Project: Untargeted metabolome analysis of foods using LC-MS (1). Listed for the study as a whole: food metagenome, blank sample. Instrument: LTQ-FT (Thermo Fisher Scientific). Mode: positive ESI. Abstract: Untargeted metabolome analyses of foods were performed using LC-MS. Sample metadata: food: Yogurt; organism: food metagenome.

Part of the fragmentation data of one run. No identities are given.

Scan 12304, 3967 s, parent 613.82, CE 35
Intense (above 30% of base peak)	209.0302 280.2182 293.0995 409.1688 481.3524 500.4293 511.5189 595.3531
Moderate (5-30%)	258.9061 265.2617 285.3457 311.0402 365.8976 399.1366 455.5045 467.0685 499.5515 523.2038 531.1428 553.2504 596.6488

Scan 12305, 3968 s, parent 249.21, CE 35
Intense (above 30% of base peak)	172.9817
Moderate (5-30%)	115.0032 116.9274 174.8841 230.9336
Faint (below 5%)	101.0022 192.9787

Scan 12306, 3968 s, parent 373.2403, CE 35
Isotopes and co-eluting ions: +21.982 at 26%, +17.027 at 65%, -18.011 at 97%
Intense (above 30% of base peak)	355.1885
Moderate (5-30%)	173.0555 249.1704 292.0027 309.1873 327.2794 332.3156 342.0623 349.8874
Faint (below 5%)	148.1176 261.0975 265.0360 317.3618

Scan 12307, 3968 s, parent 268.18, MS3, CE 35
Intense (above 30% of base peak)	212.0855
Moderate (5-30%)	252.1968

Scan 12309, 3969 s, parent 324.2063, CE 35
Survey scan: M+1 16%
Intense (above 30% of base peak)	268.1275

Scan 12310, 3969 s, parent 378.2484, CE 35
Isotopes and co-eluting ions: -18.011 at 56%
Intense (above 30% of base peak)	360.2772 361.0692
Moderate (5-30%)	123.0218 127.0272 138.9747 144.9886 155.1437 155.8144 161.1484 165.1768 185.0210 189.1898 205.0938 229.0850 242.9529 279.2923 288.9487 310.8743 319.0358 329.0806 332.9098 336.7841 343.2034 346.3511 364.9050 368.7202
Faint (below 5%)	193.1856 300.9854

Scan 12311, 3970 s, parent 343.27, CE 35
Intense (above 30% of base peak)	325.2869

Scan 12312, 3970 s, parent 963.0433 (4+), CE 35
Intense (above 30% of base peak)	1980.4060 1988.9192
Moderate (5-30%)	934.0746 1207.4926 1974.2277 1987.2511
Faint (below 5%)	548.1642 1379.0665 1940.6102 1983.0012 1990.2887

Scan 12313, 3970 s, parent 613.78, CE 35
Intense (above 30% of base peak)	301.2280 302.9874 321.1132 365.8780 500.3768 595.4313 596.2912
Moderate (5-30%)	209.2037 215.8959 267.2042 325.3669 351.3521 356.0865 415.3449 485.0426 514.9500 537.5449 569.3973 577.5432 611.2252

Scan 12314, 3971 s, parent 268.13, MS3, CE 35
Intense (above 30% of base peak)	212.0444
Moderate (5-30%)	252.1600

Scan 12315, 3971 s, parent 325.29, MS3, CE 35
Intense (above 30% of base peak)	247.3808 307.3246
Moderate (5-30%)	94.7917 109.3020 150.9712 155.1005 167.2509 169.1748 202.6448 209.1954 211.1516 222.8973 243.2159
Faint (below 5%)	137.4202 145.0138 161.2571 197.1238 219.3726 225.2696 249.3519 269.2529 282.9822

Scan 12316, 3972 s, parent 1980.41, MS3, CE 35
Intense (above 30% of base peak)	1893.8682 1902.6155 1913.6958 1925.4338 1927.3557 1945.7805 1958.8945 1962.7124 1965.7563
Moderate (5-30%)	1238.1252 1733.6111 1750.5090 1821.7178 1836.8796 1880.6079 1912.5942 1914.5876 1916.0562 1918.7209 1930.9453 1944.8230 1948.3884 1950.6721 1956.6980 1957.7893 1960.1877 1969.6980 1976.1372

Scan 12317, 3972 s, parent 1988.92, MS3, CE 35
Intense (above 30% of base peak)	1803.3643 1917.7568 1934.9534 1948.2700 1958.3401 1967.9558 1980.5269 1984.0876
Moderate (5-30%)	1564.7307 1796.2993 1844.1184 1867.7480 1878.4001 1883.3071 1896.4580 1911.1299 1916.0747 1929.3596 1941.0537 1941.7803 1943.7439 1946.6277 1951.4539 1953.6038 1975.3711 1978.4426 1983.4836 1985.3572

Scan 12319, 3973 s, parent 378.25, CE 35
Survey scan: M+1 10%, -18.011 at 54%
Intense (above 30% of base peak)	120.9872 122.8417 144.9080 288.9561 329.2556 343.0356 360.3993 361.0826
Moderate (5-30%)	124.9937 130.9657 134.9335 136.9880 153.1690 177.0456 186.9247 201.1778 252.9821 263.1360 265.2939 292.1839 294.9735 309.1720 312.3876 317.2654 318.3618 326.9633 342.0122 369.2235

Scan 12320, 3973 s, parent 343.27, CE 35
Intense (above 30% of base peak)	325.2513
Faint (below 5%)	307.2991

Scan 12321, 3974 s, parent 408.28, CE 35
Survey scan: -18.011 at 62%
Intense (above 30% of base peak)	357.1546 390.9829
Moderate (5-30%)	231.0484 264.7062 311.2065 313.3340 321.0700 341.3754 372.2594

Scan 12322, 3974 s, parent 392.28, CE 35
Intense (above 30% of base peak)	148.9622 150.0138 260.9433 261.7097 278.9599 279.9118 343.2546 357.2556 374.2869
Moderate (5-30%)	126.9972 129.0341 135.1647 153.1504 159.0842 166.8124 167.9154 182.8811 184.9973 201.1656 209.1531 233.1508 260.1189 290.3596 334.0086 339.1867 346.3026 375.0897 383.2208

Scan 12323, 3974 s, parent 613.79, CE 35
Intense (above 30% of base peak)	567.8535 596.2996
Moderate (5-30%)	201.1835 265.1398 348.0166 374.7497 386.9973 412.3050 470.0179 476.1911 483.4537 491.3459 536.7442 545.0787 548.1398 555.4304 556.6223 578.3019 595.1339 597.0204 604.5401
Faint (below 5%)	355.9976

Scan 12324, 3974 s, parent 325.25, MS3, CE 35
Intense (above 30% of base peak)	307.2068
Moderate (5-30%)	94.9314 110.9724 123.1918 141.0932 183.1576 197.1941 207.4190 211.1254 218.6891 225.1132 243.0007 247.3177 269.2941
Faint (below 5%)	108.9982 120.8918 130.9873 142.9604 161.1378 168.8802 180.8494 226.3483 236.8470 265.1532 279.3995 297.3718

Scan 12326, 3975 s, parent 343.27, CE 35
Intense (above 30% of base peak)	325.2526
Faint (below 5%)	307.3589

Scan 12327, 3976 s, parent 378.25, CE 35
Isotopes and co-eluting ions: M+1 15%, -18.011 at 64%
Intense (above 30% of base peak)	135.0486 182.9593 329.1958 337.2164 341.8126 343.0530 359.9670 361.2026
Moderate (5-30%)	139.0888 144.9221 149.1140 156.9752 171.0699 175.0495 181.0043 195.0732 199.0948 200.8023 237.0063 242.9445 260.7361 280.1163 289.1365 291.3519 322.2045 333.0052 350.9743 354.4220

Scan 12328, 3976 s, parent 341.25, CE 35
Intense (above 30% of base peak)	323.2677
Moderate (5-30%)	247.2497
Faint (below 5%)	245.0181 253.1995

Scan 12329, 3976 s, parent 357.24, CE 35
Intense (above 30% of base peak)	339.2156
Moderate (5-30%)	321.2878
Faint (below 5%)	346.2097

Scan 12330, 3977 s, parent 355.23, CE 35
Intense (above 30% of base peak)	337.3002
Moderate (5-30%)	313.7921 319.3392
Faint (below 5%)	295.1407 338.3223

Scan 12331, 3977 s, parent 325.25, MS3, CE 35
Intense (above 30% of base peak)	307.3154
Moderate (5-30%)	109.1310 143.1105 169.2168 171.0945 185.1619 197.1742 211.1734 243.1478 247.2725 255.5233
Faint (below 5%)	95.2338 122.8531 151.4442 154.8937 167.0535 168.6149 209.1608 225.0952 227.2338 229.2246 249.0636 257.2029 269.4086 283.1399

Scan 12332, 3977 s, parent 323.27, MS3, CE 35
Intense (above 30% of base peak)	195.0371 279.4048 305.2132
Moderate (5-30%)	90.9931 107.1135 122.8695 142.1252 143.0915 150.7564 165.0396 182.1482 207.6177 211.2855 227.0594 245.1881 247.1795 251.3018 277.0554 287.2813 308.3629

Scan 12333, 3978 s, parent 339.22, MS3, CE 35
Intense (above 30% of base peak)	321.3347
Moderate (5-30%)	245.2935 285.3463 303.3852
Faint (below 5%)	148.9811 161.2576 201.0236 203.0015 213.3080 228.9318

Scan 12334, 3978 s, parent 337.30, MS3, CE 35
Intense (above 30% of base peak)	227.1298 318.8205 319.4277
Moderate (5-30%)	145.0504 149.1554 181.1306 191.2659 221.1064 223.0748 253.0315 261.3201 278.8800 309.3842
Faint (below 5%)	110.8824 169.2677 177.1402 193.9595 195.1197 206.9789 215.2994 219.4038 251.0493 267.4825 281.0857 295.3306

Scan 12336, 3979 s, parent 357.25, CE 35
Intense (above 30% of base peak)	339.2919
Moderate (5-30%)	321.3346

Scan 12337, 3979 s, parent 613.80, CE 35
Intense (above 30% of base peak)	504.0818 515.8105 525.7516 595.1251 601.1720
Moderate (5-30%)	259.1211 309.0494 315.3066 322.2871 341.1827 352.6603 361.0067 407.2415 413.3382 427.0672 479.2957 491.4268 507.6759 520.9495 523.8286 536.3343 547.7087 553.4228 576.9781 582.9342 584.6133 596.1467 597.7719

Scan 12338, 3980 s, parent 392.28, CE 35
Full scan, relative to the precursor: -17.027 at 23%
Intense (above 30% of base peak)	148.9113 150.0946 167.0117 167.9735 278.9717 279.8191 343.2128 356.1194 357.1351 374.0626 374.9293
Moderate (5-30%)	122.8744 189.0574 217.0397 227.1967 249.7264 259.8378 261.1793 264.1911 273.2459 313.1439 316.2649 333.3929 339.1352 342.3035 347.4218 361.1310 369.8076

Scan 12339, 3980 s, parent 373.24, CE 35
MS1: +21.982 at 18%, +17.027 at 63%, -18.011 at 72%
Intense (above 30% of base peak)	355.2890
Moderate (5-30%)	132.0207 199.0785 285.1606 332.2131 340.8113 345.2006 356.3312
Faint (below 5%)	154.9338 161.0503 185.2348 255.1383 265.1622 311.2087 322.8796 325.8138 342.1164 346.7334 360.7958

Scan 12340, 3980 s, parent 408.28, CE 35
Intense (above 30% of base peak)	337.3714 359.0251 389.9151 391.1918
Moderate (5-30%)	217.2245 260.8411 265.3023 269.2918 271.3403 278.9977 283.1664 288.1015 325.2388 341.2570 356.9438 361.1639 367.3052 370.2170 373.3663
Faint (below 5%)	137.0621 196.1359 272.0663 293.2903 355.3467 380.2679 399.0078

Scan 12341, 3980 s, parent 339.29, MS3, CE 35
Intense (above 30% of base peak)	321.3628
Moderate (5-30%)	203.2966
Faint (below 5%)	163.0008 184.8460 281.0395 297.3427 303.2556

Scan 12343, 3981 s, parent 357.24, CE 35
Intense (above 30% of base peak)	339.1953
Moderate (5-30%)	321.3700

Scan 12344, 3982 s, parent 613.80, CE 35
Intense (above 30% of base peak)	337.2007 522.2812 564.2920 570.2281 587.1039 595.3436 596.3503 604.4905
Moderate (5-30%)	195.1567 291.1284 355.4211 385.0140 407.4622 415.3047 421.3862 425.1053 439.0142 441.2277 499.1910 509.5731 511.3165 512.9196 515.3410 549.0440 553.3423 557.3599 567.9686

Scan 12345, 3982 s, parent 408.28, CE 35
Intense (above 30% of base peak)	376.1340 390.3870 391.1253
Moderate (5-30%)	137.0694 141.0454 165.0326 185.0770 246.9162 253.1811 265.1227 267.0526 315.2252 328.9709 337.1644 338.7488 341.0584 343.0706 362.2709 374.2017 376.7873 399.2122
Faint (below 5%)	131.0420 156.9430 164.0209 235.2459 355.1472 380.2843

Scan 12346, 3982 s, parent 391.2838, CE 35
Intense (above 30% of base peak)	149.0433 150.0055 152.9179 167.8599 261.2379 275.2581 278.8644 279.9843 343.4003 357.1930 364.3345 373.9061
Moderate (5-30%)	122.8718 137.0385 138.9469 151.1913 166.9028 187.0090 188.0830 225.0101 259.1770 260.2113 288.9512 294.1218 318.3788 333.2402 370.3198 370.9796

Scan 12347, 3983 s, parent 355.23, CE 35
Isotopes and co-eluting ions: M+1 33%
Intense (above 30% of base peak)	313.8416 337.3339
Moderate (5-30%)	319.3593
Faint (below 5%)	243.1485 311.2586 333.8870

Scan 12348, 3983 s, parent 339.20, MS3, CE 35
Intense (above 30% of base peak)	321.3448
Faint (below 5%)	215.1082 241.2272 251.2740 283.3842 303.3119

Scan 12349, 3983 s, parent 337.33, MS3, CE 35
Intense (above 30% of base peak)	319.3690
Moderate (5-30%)	105.0426 149.0754 159.2245 180.7771 261.6296 271.2803 279.0140 293.3832 307.2133
Faint (below 5%)	161.2149 170.9936 197.0976 215.2152 217.3372 267.1538

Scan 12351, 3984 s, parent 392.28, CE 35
Intense (above 30% of base peak)	148.9912 149.9099 168.0521 278.9483 343.1894 356.2445 357.2122 360.7576 375.1859
Moderate (5-30%)	138.9845 158.0139 171.0524 177.2238 191.0453 221.1513 233.1273 274.2228 277.9426 279.9880 292.1873 299.3448 301.8245 305.9814 323.2299 325.1483 334.1720 340.9248 351.2651

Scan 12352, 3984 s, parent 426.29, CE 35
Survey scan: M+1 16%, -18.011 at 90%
Intense (above 30% of base peak)	231.2256 390.1916 391.4581 407.9113 408.9178 409.6689 413.3988
Moderate (5-30%)	144.9704 202.9987 210.8717 235.2347 246.8517 263.0377 293.2752 315.3668 328.2981 335.3277 335.9467 346.7038 350.2921 364.4351 368.2918 377.1975 381.0461 381.7531 395.3100 396.1913 398.2128

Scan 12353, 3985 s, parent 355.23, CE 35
Intense (above 30% of base peak)	337.2266
Moderate (5-30%)	295.1196 313.8621 331.7120
Faint (below 5%)	165.1114 225.1294 261.3287 319.3417 327.1583

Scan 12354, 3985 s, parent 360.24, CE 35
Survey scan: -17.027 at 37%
Intense (above 30% of base peak)	311.1782 324.2073 342.2156 342.9731
Moderate (5-30%)	132.9065 196.8932 207.1519 213.1957 215.2045 223.1609 247.3116 250.9648 257.2413 271.3173 275.2464 282.9472 288.9411 291.2448 297.2215 307.3223 309.3739 323.3989 325.1567 328.1339 329.1024 341.3264 352.0426
Faint (below 5%)	249.2408

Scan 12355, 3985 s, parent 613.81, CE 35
Intense (above 30% of base peak)	237.2101 309.0104 495.3069 515.5435 583.3021
Moderate (5-30%)	283.0039 330.9797

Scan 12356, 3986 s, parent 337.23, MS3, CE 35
Intense (above 30% of base peak)	243.3267 319.3021
Moderate (5-30%)	135.1361 137.1734 145.2079 149.2140 152.9977 160.9315 165.0403 191.0680 195.0818 196.0441 198.9303 201.2479 205.3785 208.3490 235.1747 247.2683 253.2168 261.1328 267.4030 273.2674 291.0915 295.2685 296.4210 301.1383 307.5780
Faint (below 5%)	283.3995

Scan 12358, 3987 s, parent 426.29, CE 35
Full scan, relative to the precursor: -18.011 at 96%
Intense (above 30% of base peak)	281.3478 313.0956 329.0738 337.4137 376.3568 389.9127 391.1291 396.8650 408.2224 409.0268 409.7008
Moderate (5-30%)	170.9698 228.1377 239.0326 246.9701 257.2090 259.0669 279.7291 295.3327 299.3656 314.1630 318.2451 340.1547 352.1941 368.2889 384.8937 411.1492
Faint (below 5%)	333.8954

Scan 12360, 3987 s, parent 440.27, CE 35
Intense (above 30% of base peak)	405.1085 422.2428
Moderate (5-30%)	163.1427 209.1895 214.7968 231.2348 232.0067 235.1853 252.2401 259.2529 279.3027 307.1074 311.1716 316.7661 321.3943 322.3289 326.0655 335.6545 376.2328 381.1416 387.4475 388.9627 391.1913 394.3461 395.4648 404.1568 423.3596 426.9636

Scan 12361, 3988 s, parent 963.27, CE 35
Intense (above 30% of base peak)	633.7206 945.1981
Moderate (5-30%)	898.8516 900.2739

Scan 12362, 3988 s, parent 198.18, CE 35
Intense (above 30% of base peak)	82.9878 92.9417 94.9832 96.8972 106.8735 108.9869 110.9918 120.9374 124.9589 134.8696 180.0154
Moderate (5-30%)	68.9329 71.0892 71.9474 80.9035 84.9520 85.9793 100.0098 110.0201 114.0422 138.0997 142.0974 150.9946 153.8116 156.1348 162.9783 176.8699 181.1651
